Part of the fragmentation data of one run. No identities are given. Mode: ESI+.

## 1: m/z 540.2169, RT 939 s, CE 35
265.0025 16
332.0584 27
347.2441 9
349.3745 28
350.4172 8
360.0649 17
361.3936 22
364.2173 14
366.2429 19
377.9901 100
395.8684 18
403.0027 13
405.8726 53
442.0307 42
450.9680 20
475.2941 25
484.8720 58
494.3396 36
520.2123 23
521.7742 86

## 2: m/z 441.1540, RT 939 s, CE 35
247.1056 4
292.9771 4
306.9785 8
331.0013 5
349.0432 14
377.0067 15
395.1058 100
422.1786 2
423.1689 6

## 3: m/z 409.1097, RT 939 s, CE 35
234.9205 2
274.9545 4
302.9960 5
304.2944 6
305.1753 2
318.9610 9
347.0486 9
362.9184 10
373.0623 5
391.0192 100

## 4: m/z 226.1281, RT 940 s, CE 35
163.0008 11
208.1766 15
208.8699 100

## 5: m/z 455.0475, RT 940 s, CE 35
306.9867 3
318.9926 2
349.1002 15
351.0176 3
393.1860 7
419.0409 11
437.0639 100

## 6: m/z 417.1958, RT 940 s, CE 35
151.8896 9
170.0830 28
212.0139 15
212.9285 7
215.0797 10
225.9598 7
254.2838 8
255.7652 8
269.0086 7
296.1374 13
311.1906 6
314.0160 33
332.3297 14
337.0466 10
338.2895 10
351.2179 25
356.2277 57
372.0949 19
374.2324 88
380.9866 9
400.1539 100
401.2222 10

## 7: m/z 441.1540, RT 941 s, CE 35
247.0357 3
293.0487 3
307.0403 6
331.0982 3
349.1411 12
377.0030 13
395.0652 100
422.3114 3
423.2249 3

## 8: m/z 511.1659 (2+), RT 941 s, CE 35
167.9775 9
242.3000 8
274.8383 25
300.7827 28
303.2673 44
310.1165 6
318.9108 9
331.1990 20
349.1303 100
393.9578 7
395.0007 17
406.7524 50
408.9302 36
413.1320 32
421.0697 46
424.3736 8
433.0386 9
464.9443 8
473.1564 8
475.2743 18
493.5900 25
767.9310 9

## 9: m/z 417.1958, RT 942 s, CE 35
127.0257 15
145.0236 22
162.8375 28
176.0866 10
208.9121 30
231.1764 26
245.0908 13
269.1132 14
284.2489 10
312.9811 82
325.0751 12
327.1949 17
328.8907 13
353.1255 21
369.6756 12
370.7124 60
372.6679 15
396.2164 19
397.0101 34
399.1151 100
400.9930 11
407.7362 16

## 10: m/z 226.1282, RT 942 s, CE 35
119.9132 2
163.0108 13
180.0079 4
208.2439 23
208.9799 100

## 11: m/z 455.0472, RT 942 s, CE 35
306.9590 2
319.0743 3
321.0328 2
349.0734 14
350.9930 3
393.1081 7
419.0499 10
437.0244 100

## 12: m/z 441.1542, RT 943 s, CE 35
247.1290 3
292.8799 3
307.0657 7
331.0225 3
349.1252 11
377.0904 12
395.0097 100
422.1142 2
423.1953 4

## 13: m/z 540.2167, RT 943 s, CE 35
284.8488 100
288.1329 47
304.0602 86
331.9927 13
369.1861 68
405.8358 76
411.0052 30
422.2360 67
436.9144 45
442.1622 60
447.1422 28
454.9611 18
477.1047 18
481.3572 9
493.8779 56
522.4205 74
530.4541 28

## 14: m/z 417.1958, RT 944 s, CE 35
163.0408 20
166.0686 14
208.9632 35
231.2424 12
301.2200 15
302.2299 8
309.3866 8
313.1404 49
317.8738 12
325.0279 27
353.0244 9
370.9695 91
371.8130 17
381.0435 20
388.0314 7
396.8953 8
399.0629 100
400.0172 30
400.8006 15
405.3408 21
407.2395 22
409.3061 9

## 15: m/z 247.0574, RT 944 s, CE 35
81.8847 2
86.0669 59
133.9635 4
143.0935 3
144.1385 12
156.1162 3
159.1285 6
168.1232 4
169.1922 4
184.8726 2
187.0911 9
201.1094 11
202.0416 7
204.9545 4
228.9632 100
232.2437 6
236.7993 7

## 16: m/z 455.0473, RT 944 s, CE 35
263.0914 2
307.0532 3
319.0689 3
349.0759 16
351.1211 4
393.1377 7
419.0179 11
437.0457 100

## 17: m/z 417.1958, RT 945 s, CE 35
152.1376 15
163.1392 4
170.0021 6
238.9127 5
269.0096 4
284.9960 5
301.8711 7
314.2325 16
324.8237 7
332.3047 18
339.0864 4
351.0845 16
356.2610 30
357.9789 4
372.1618 6
374.1770 88
382.4499 6
390.1992 4
394.9313 23
400.1120 100
400.8959 4
408.6509 9

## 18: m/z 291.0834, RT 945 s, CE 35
143.0141 18
153.0834 6
155.0089 8
170.9547 13
188.0562 9
189.0598 5
201.0011 18
202.9348 15
205.1314 5
215.0898 16
218.2350 5
225.2119 4
226.9940 12
228.8067 11
231.1590 17
232.0395 5
245.2138 44
255.2260 6
263.0755 4
270.0355 9
272.1574 34
273.0455 100

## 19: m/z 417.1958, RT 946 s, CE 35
163.1960 9
209.1384 18
213.2595 7
254.8685 8
268.0366 6
269.0508 8
283.2912 11
313.1772 15
324.8840 33
325.9726 12
329.1724 10
333.1473 6
335.1560 16
369.1541 19
370.1849 19
371.1029 44
372.7102 10
381.1468 34
382.1068 10
387.0918 8
394.1224 14
399.0394 100

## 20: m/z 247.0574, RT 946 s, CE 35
86.1221 32
98.9556 3
103.0397 4
120.8574 5
145.1547 3
173.0451 11
175.0122 5
187.1796 12
199.0365 8
201.1295 14
215.2335 3
216.7599 12
219.2225 3
229.0460 100
230.0971 5
232.2221 3
238.0780 12

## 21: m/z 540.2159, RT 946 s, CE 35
288.1785 14
306.8450 41
331.2336 42
332.1890 36
370.0927 91
378.3340 20
406.1640 31
441.8587 10
444.2732 73
450.1174 100
452.2048 14
453.2449 27
468.5175 42
484.2685 61
493.9925 75
496.3080 61
503.9346 34
519.1263 31

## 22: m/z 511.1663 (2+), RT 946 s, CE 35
303.1171 81
307.2814 27
310.1948 38
318.6738 52
320.9865 19
331.2582 27
332.0097 19
349.2401 100
365.1995 20
376.6908 33
379.1267 15
383.0368 22
391.3190 26
394.9629 12
396.8353 29
407.1801 41
413.0212 32
421.0335 90
425.2606 13
451.0128 48
485.7224 16
493.2657 34

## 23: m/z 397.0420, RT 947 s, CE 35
216.8912 3
234.9801 2
247.0285 3
248.9517 47
261.0612 47
262.9798 62
273.0200 11
276.9564 4
278.9188 3
280.8455 41
284.9180 2
289.0273 10
290.8557 5
306.9416 100
309.0049 8
314.9555 4
335.0510 63
337.0019 5
349.8972 3
351.1212 52
360.9787 9
378.9901 92

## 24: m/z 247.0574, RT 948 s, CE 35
86.0816 91
89.9613 4
108.9020 2
121.1111 7
124.1561 7
124.9036 4
130.1040 2
145.0607 9
152.9569 2
158.9359 3
172.0037 13
172.8468 10
174.7926 5
183.0462 7
187.0758 7
197.0446 6
201.1038 33
203.0867 3
206.0672 6
229.1431 100
238.0781 10
238.7849 10

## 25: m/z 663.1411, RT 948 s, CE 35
287.3101 2
321.1069 3
436.9644 4
455.1604 100

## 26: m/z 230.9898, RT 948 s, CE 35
114.0492 9
135.0572 11
140.9246 35
143.1519 10
144.1293 15
144.9669 36
157.0095 11
159.0636 45
168.9996 21
170.8309 22
175.0164 11
183.9484 24
185.0181 96
187.1346 53
189.2154 8
190.2300 11
199.1351 18
202.1455 18
203.1961 33
207.0811 78
207.7632 32
213.1643 100

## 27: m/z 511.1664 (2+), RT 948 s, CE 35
243.1094 16
247.1989 39
294.6494 22
303.2004 72
319.2154 100
321.2370 21
331.1442 47
333.1287 15
349.2496 94
363.1652 38
387.2203 33
395.4324 31
397.2407 48
405.3842 38
407.1027 47
413.0406 71
422.8849 37
451.2076 13
469.5298 47
475.0374 21
480.9415 26
493.1114 90

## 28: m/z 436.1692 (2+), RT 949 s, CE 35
228.1161 15
232.1597 4
332.0842 100
662.8000 3

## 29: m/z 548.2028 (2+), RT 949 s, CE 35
223.0000 6
230.0327 25
237.1497 7
280.0604 13
296.5951 12
309.4788 17
340.1623 11
362.2404 7
376.0002 25
393.6439 26
396.5903 9
415.3099 12
433.3193 14
443.8735 75
450.2000 10
460.8528 5
474.7712 31
490.0135 7
499.1140 8
503.3439 34
530.2718 100
601.1216 19

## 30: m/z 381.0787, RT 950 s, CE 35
129.8908 5
173.1630 4
187.2364 4
201.0483 64
202.1456 3
210.1087 4
219.0637 100
232.0912 3
233.2062 4
247.1315 4
251.1707 9
275.1220 7
281.1290 3
290.3561 5
291.3584 4
305.1779 10
319.0287 12
320.9697 9
334.1442 6
335.1848 11
345.1369 16
363.1310 82

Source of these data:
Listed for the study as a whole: Petroselinum crispum, blank sample
Instrument: LTQ-FT (Thermo Fisher Scientific)
Sample: tissue: shoot; organism: Petroselinum crispum; treatment: cultivation shelf grown; cultivar: Paramount
Dataset: LC-MS analysis of parsley
